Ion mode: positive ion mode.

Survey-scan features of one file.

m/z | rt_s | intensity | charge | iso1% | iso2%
492.461 | 1040 | 2.7e1 | - | - | -
422.389 | 1040 | 1.8e1 | - | - | -
766.760 | 1040 | 1.8e1 | - | - | -
577.563 | 1041 | 6.2e1 | - | - | -
663.463 | 1041 | 4.9e1 | - | - | -
571.514 | 1041 | 4.1e1 | - | - | -
573.512 | 1041 | 3.9e1 | - | - | -
503.434 | 1041 | 2.4e1 | - | - | -
535.498 | 1041 | 4.8e1 | - | - | -
521.491 | 1041 | 4.2e1 | - | - | -
724.688 | 1041 | 4.1e1 | - | - | -
545.491 | 1041 | 3.5e1 | - | - | -
508.497 | 1041 | 3.5e1 | - | - | -
341.271 | 1041 | 2.5e1 | - | - | -
572.502 | 1042 | 5.4e1 | - | - | -
643.593 | 1042 | 5.1e1 | - | - | -
559.504 | 1042 | 3.8e1 | - | - | -
687.656 | 1042 | 3.4e1 | - | - | -
510.509 | 1042 | 6.4e1 | - | - | -
615.568 | 1042 | 5.7e1 | - | - | -
534.503 | 1042 | 5.3e1 | - | - | -
599.538 | 1042 | 4.3e1 | - | - | -
445.332 | 1042 | 3.7e1 | - | - | -
525.511 | 1042 | 3.7e1 | - | - | -
558.503 | 1042 | 3.2e1 | - | - | -
494.480 | 1042 | 3.0e1 | - | - | -
748.740 | 1042 | 2.8e1 | - | - | -
514.435 | 1042 | 1.2e1 | - | - | -
661.651 | 1043 | 6.2e1 | - | - | -
507.469 | 1043 | 3.9e1 | - | - | -
523.513 | 1043 | 3.7e1 | - | - | -
569.596 | 1043 | 3.3e1 | - | - | -
694.512 | 1043 | 2.8e1 | - | - | -
555.466 | 1043 | 2.6e1 | - | - | -
515.422 | 1043 | 2.2e1 | - | - | -
479.444 | 1043 | 1.6e1 | - | - | -
567.573 | 1043 | 6.2e1 | - | - | -
702.687 | 1043 | 5.3e1 | - | - | -
730.700 | 1043 | 5.2e1 | - | - | -
641.604 | 1043 | 5.0e1 | - | - | -
586.531 | 1043 | 4.5e1 | - | - | -
477.416 | 1043 | 2.0e1 | - | - | -
629.587 | 1044 | 5.4e1 | - | - | -
700.684 | 1044 | 5.2e1 | - | - | -
708.708 | 1044 | 4.4e1 | - | - | -
737.740 | 1044 | 3.5e1 | - | - | -
654.688 | 1044 | 3.2e1 | - | - | -
339.355 | 1044 | 2.7e1 | - | - | -
492.463 | 1044 | 2.7e1 | - | - | -
497.494 | 1044 | 2.6e1 | - | - | -
493.456 | 1044 | 2.3e1 | - | - | -
441.305 | 1044 | 2.3e1 | - | - | -
413.282 | 1044 | 3.9e1 | - | - | -
489.347 | 1044 | 2.4e1 | - | - | -
480.453 | 1044 | 2.0e1 | - | - | -
530.468 | 1044 | 1.9e1 | - | - | -
467.429 | 1044 | 1.9e1 | - | - | -
463.407 | 1044 | 1.6e1 | - | - | -
563.539 | 1045 | 5.8e1 | - | - | -
551.543 | 1045 | 5.8e1 | - | - | -
625.651 | 1045 | 4.2e1 | - | - | -
613.542 | 1045 | 4.0e1 | - | - | -
541.428 | 1045 | 2.1e1 | - | - | -
570.477 | 1045 | 3.8e1 | - | - | -
518.470 | 1045 | 3.1e1 | - | - | -
543.455 | 1045 | 2.3e1 | - | - | -
491.432 | 1045 | 2.3e1 | - | - | -
371.287 | 1045 | 2.2e1 | - | - | -
226.964 | 1045 | 1.8e1 | - | - | -
515.431 | 1045 | 1.6e1 | - | - | -
657.612 | 1046 | 4.9e1 | - | - | -
643.604 | 1046 | 4.8e1 | - | - | -
765.554 | 1046 | 3.6e1 | - | - | -
703.697 | 1046 | 3.1e1 | - | - | -
509.491 | 1046 | 2.5e1 | - | - | -
763.731 | 1046 | 1.8e1 | - | - | -
304.984 | 1046 | 1.7e1 | - | - | -
798.742 | 1046 | 1.7e1 | - | - | -
523.508 | 1046 | 4.2e1 | - | - | -
487.380 | 1046 | 3.9e1 | - | - | -
544.482 | 1046 | 3.3e1 | - | - | -
482.475 | 1046 | 3.2e1 | - | - | -
709.526 | 1046 | 3.1e1 | - | - | -
725.699 | 1046 | 2.8e1 | - | - | -
506.480 | 1046 | 2.8e1 | - | - | -
478.449 | 1046 | 2.0e1 | - | - | -
436.384 | 1046 | 1.9e1 | - | - | -
577.551 | 1047 | 6.5e1 | - | - | -
589.547 | 1047 | 6.2e1 | - | - | -
670.635 | 1047 | 5.8e1 | - | - | -
546.507 | 1047 | 5.5e1 | - | - | -
563.549 | 1047 | 5.1e1 | - | - | -
685.645 | 1047 | 4.6e1 | - | - | -
512.532 | 1047 | 4.5e1 | - | - | -
583.602 | 1047 | 4.1e1 | - | - | -
707.652 | 1047 | 3.2e1 | - | - | -
694.498 | 1047 | 2.5e1 | - | - | -
735.756 | 1047 | 2.3e1 | - | - | -
588.559 | 1047 | 6.0e1 | - | - | -
533.397 | 1047 | 1.9e1 | - | - | -
